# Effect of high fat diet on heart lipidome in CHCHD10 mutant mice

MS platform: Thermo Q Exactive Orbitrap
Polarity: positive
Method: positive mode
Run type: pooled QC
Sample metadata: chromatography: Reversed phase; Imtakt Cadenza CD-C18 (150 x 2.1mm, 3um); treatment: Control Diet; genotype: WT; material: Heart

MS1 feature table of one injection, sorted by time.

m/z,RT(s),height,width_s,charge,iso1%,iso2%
768.554,1489,1.2e6,12,-,-,-
853.725,1489,1.1e6,9,-,-,-
1062.883,1489,1.0e6,7,1,102,-
589.554,1489,9.7e5,8,-,-,-
794.566,1489,7.3e5,5,-,-,-
627.533,1489,6.8e5,6,-,-,-
834.600,1490,3.8e6,9,1,45,-
808.773,1490,2.9e6,8,1,72,-
1026.936,1490,2.0e6,11,1,48,-
673.590,1490,1.6e6,8,1,37,-
951.775,1490,1.5e6,10,-,-,-
758.569,1490,1.2e6,8,-,-,-
1058.905,1490,1.2e6,12,1,63,-
535.508,1490,9.1e5,6,-,-,-
1020.888,1490,7.1e5,7,-,-,-
935.799,1491,8.9e6,8,1,52,-
834.789,1491,7.6e6,11,1,76,20
1040.958,1491,2.9e6,13,1,53,-
961.820,1491,2.0e6,11,-,-,-
372.318,1491,1.7e6,14,-,-,-
561.523,1491,1.2e6,9,-,-,-
537.523,1493,1.4e6,4,-,-,-
764.573,1493,1.4e6,157,-,-,-
905.928,1494,6.6e6,9,-,-,-
631.564,1494,4.6e6,13,1,58,-
925.759,1494,4.0e6,14,1,61,41
1048.874,1494,3.0e6,13,-,-,-
1074.892,1494,2.9e6,11,1,71,-
905.713,1494,2.5e6,6,-,-,-
905.954,1494,2.0e6,13,-,-,-
904.757,1497,6.8e6,13,1,87,-
1016.896,1497,1.8e6,10,-,-,-
936.889,1498,5.0e6,14,1,51,-
879.704,1498,2.6e6,8,-,-,-
1049.876,1498,1.7e6,14,-,-,-
922.876,1499,4.4e6,11,1,51,-
899.744,1502,3.8e6,15,1,67,23
716.632,1502,1.4e6,6,-,-,-
383.366,1502,1.1e6,10,-,-,-
796.737,1503,1.1e6,17,-,-,-
938.852,1504,8.8e6,14,1,64,-
857.755,1504,2.2e6,13,1,44,-
936.802,1504,1.4e6,7,-,-,-
371.357,1504,1.4e6,7,-,-,-
1102.992,1504,1.0e6,12,1,50,-
946.783,1504,5.9e5,9,-,-,-
822.789,1504,5.5e5,5,-,-,-
848.801,1504,4.7e5,7,-,-,-
912.835,1505,8.5e6,17,1,62,-
1035.912,1505,3.5e6,19,-,-,-
987.832,1505,1.0e6,12,-,-,-
1129.008,1505,1.0e6,12,-,-,-
835.604,1505,9.5e5,16,-,-,-
1182.046,1505,5.8e5,7,-,-,-
796.630,1505,4.6e5,32,-,-,-
970.878,1507,7.8e6,14,1,73,-
881.757,1507,4.2e6,14,1,53,-
855.740,1507,3.0e6,16,1,54,-
692.633,1507,2.9e6,8,1,51,-
907.774,1507,2.6e6,32,1,72,-
671.572,1507,1.4e6,5,-,-,-
995.882,1507,1.4e6,13,-,-,-
976.830,1507,1.2e6,15,1,61,-
1013.850,1507,8.2e5,5,-,-,-
797.740,1507,7.0e5,30,-,-,-
714.616,1507,5.3e5,7,-,-,-
629.550,1507,4.9e5,5,-,-,-
866.815,1508,3.0e6,12,1,59,21
718.649,1508,1.4e6,7,1,50,-
1090.913,1508,1.3e6,7,-,-,-
1021.895,1508,1.1e6,11,-,-,-
808.773,1508,1.0e6,8,1,59,-
897.729,1508,7.0e5,12,1,68,-
923.743,1508,6.2e5,8,-,-,-
1041.901,1508,4.6e5,5,-,-,-
371.315,1509,6.1e6,183,-,-,-
1022.905,1509,1.4e6,15,1,68,-
830.798,1509,1.3e6,13,1,33,-
1060.923,1509,1.2e6,12,1,73,-
786.599,1509,9.7e5,44,1,55,-
811.603,1509,9.7e5,37,-,-,-
804.780,1509,8.0e5,7,1,58,-
856.809,1509,7.5e5,11,1,58,-
765.577,1509,6.7e5,138,-,-,-
1181.042,1509,6.6e5,7,-,-,-
761.587,1509,6.4e5,14,-,-,-
844.737,1509,5.7e5,5,-,-,-
1128.937,1509,4.7e5,8,-,-,-
784.581,1509,4.3e5,7,-,-,-
1034.908,1511,4.7e6,20,-,-,-
589.555,1511,4.1e6,9,1,50,-
1028.956,1511,2.6e6,11,1,82,-
845.793,1511,2.0e6,8,1,56,21
867.776,1511,1.8e6,8,1,73,-
787.667,1511,1.2e6,5,-,-,-
979.805,1511,1.1e6,7,1,73,-
893.793,1511,9.3e5,12,-,-,-
793.556,1511,9.0e5,43,-,-,-
920.900,1511,8.6e5,5,-,-,-
602.522,1511,8.4e5,26,-,-,-
